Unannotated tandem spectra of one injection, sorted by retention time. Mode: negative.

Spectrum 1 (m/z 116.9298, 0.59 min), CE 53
73.030 / 265; 74.060 / 46; 90.011 / 54; 91.992 / 57; 99.927 / 999
116.930 / 538

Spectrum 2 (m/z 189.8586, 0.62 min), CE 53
61.988 / 999; 71.041 / 51; 83.958 / 56; 91.992 / 69; 143.866 / 273
161.877 / 182

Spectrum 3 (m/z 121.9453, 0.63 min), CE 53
55.439 / 28; 56.117 / 27; 61.988 / 999; 66.820 / 27; 67.568 / 30
68.906 / 28; 70.549 / 29; 94.963 / 32; 119.640 / 37

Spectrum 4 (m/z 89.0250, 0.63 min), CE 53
56.091 / 98; 57.275 / 91; 63.831 / 102; 65.120 / 100; 66.820 / 96
81.517 / 113; 83.220 / 105; 89.025 / 999

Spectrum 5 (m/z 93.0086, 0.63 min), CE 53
64.007 / 370; 65.014 / 784; 65.999 / 409; 93.010 / 999

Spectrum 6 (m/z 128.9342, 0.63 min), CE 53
59.940 / 85; 67.916 / 112; 84.944 / 999; 91.992 / 121; 99.927 / 134

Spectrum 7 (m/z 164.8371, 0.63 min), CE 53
52.064 / 252; 57.571 / 268; 57.722 / 275; 61.988 / 642; 63.311 / 286
74.414 / 310; 156.692 / 316; 164.838 / 999

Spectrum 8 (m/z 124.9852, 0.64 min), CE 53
51.264 / 28; 56.172 / 30; 61.731 / 30; 61.988 / 999; 74.445 / 36
91.991 / 52; 96.961 / 213; 105.206 / 32; 105.471 / 32

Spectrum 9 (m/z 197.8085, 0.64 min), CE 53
61.989 / 548; 62.062 / 103; 68.996 / 230; 73.008 / 118; 91.993 / 223
114.155 / 117; 160.844 / 281; 162.841 / 999; 197.809 / 213

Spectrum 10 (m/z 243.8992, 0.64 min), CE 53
61.988 / 999; 91.991 / 306; 102.125 / 156; 125.155 / 146; 125.836 / 158
234.102 / 158

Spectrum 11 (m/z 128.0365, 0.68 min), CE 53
51.411 / 178; 59.685 / 164; 69.648 / 171; 79.100 / 165; 85.667 / 182
86.224 / 190; 119.347 / 198; 123.768 / 215; 124.749 / 183; 124.758 / 195
126.095 / 181; 128.037 / 999

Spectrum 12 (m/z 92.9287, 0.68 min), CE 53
64.007 / 315; 65.015 / 999; 65.999 / 605; 66.010 / 292; 92.929 / 583

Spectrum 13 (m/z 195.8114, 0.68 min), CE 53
61.989 / 179; 91.991 / 156; 160.843 / 999; 195.812 / 252

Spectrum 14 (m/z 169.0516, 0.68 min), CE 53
50.362 / 709; 57.260 / 710; 59.847 / 640; 63.828 / 975; 72.613 / 848
73.345 / 855; 75.664 / 683; 85.030 / 999; 152.236 / 854; 153.960 / 758

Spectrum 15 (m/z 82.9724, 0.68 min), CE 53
51.143 / 895; 57.922 / 999; 61.505 / 858; 62.212 / 904; 68.786 / 885
69.488 / 992

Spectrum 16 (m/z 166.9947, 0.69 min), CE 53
55.199 / 138; 58.699 / 148; 67.210 / 159; 68.996 / 999; 91.991 / 258
125.506 / 143; 125.900 / 152; 135.748 / 157; 144.322 / 153; 148.289 / 172
151.741 / 169

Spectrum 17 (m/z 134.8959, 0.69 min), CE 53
54.018 / 123; 54.021 / 162; 58.915 / 148; 65.014 / 324; 82.962 / 142
92.026 / 402; 99.927 / 717; 131.982 / 144; 134.896 / 999

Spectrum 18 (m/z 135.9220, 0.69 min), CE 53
61.988 / 999; 95.917 / 118; 100.927 / 134; 112.881 / 97

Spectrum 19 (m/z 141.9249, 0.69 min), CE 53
55.048 / 186; 65.252 / 187; 80.599 / 214; 81.718 / 224; 81.724 / 210
88.338 / 226; 99.927 / 999; 109.936 / 286

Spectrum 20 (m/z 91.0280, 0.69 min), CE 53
63.566 / 792; 65.965 / 854; 74.721 / 976; 80.890 / 886; 86.680 / 999

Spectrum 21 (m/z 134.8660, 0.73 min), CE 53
65.015 / 101; 81.982 / 83; 85.086 / 87; 92.026 / 188; 99.927 / 371
130.047 / 79; 134.867 / 999

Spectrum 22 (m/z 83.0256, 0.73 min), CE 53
54.302 / 84; 83.026 / 999

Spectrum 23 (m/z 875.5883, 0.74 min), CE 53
79.958 / 999; 80.966 / 240; 875.591 / 116

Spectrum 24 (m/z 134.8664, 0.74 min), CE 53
55.907 / 60; 65.015 / 130; 91.987 / 127; 91.993 / 433; 92.026 / 274
99.927 / 288; 114.970 / 79; 131.835 / 74; 134.867 / 999

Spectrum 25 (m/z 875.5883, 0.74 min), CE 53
79.958 / 999; 80.966 / 215; 91.993 / 21

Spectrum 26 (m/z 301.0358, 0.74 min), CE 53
62.971 / 201; 67.083 / 229; 76.970 / 297; 78.966 / 999; 80.982 / 260
96.978 / 592; 108.994 / 526; 130.982 / 303; 134.984 / 229; 134.993 / 511
149.007 / 226; 150.988 / 344; 174.841 / 265; 209.010 / 707; 229.017 / 358
301.037 / 394

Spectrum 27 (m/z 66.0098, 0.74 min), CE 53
66.010 / 999

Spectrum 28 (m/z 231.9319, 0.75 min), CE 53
61.988 / 468; 91.991 / 832; 99.927 / 999; 131.827 / 412

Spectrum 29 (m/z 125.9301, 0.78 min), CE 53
74.068 / 631; 91.989 / 999; 91.994 / 710; 112.010 / 786

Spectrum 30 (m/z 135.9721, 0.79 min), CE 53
51.060 / 210; 61.988 / 904; 72.951 / 269; 76.918 / 220; 91.991 / 650
128.949 / 227; 135.972 / 999

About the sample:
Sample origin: Mus musculus
MS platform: Thermo Q Exactive Orbitrap
Dose: 3 µg per mouse
Treatment: intracerebroventricular leptin
Material: duodenum intestinal content
Time: 4 h after injection
This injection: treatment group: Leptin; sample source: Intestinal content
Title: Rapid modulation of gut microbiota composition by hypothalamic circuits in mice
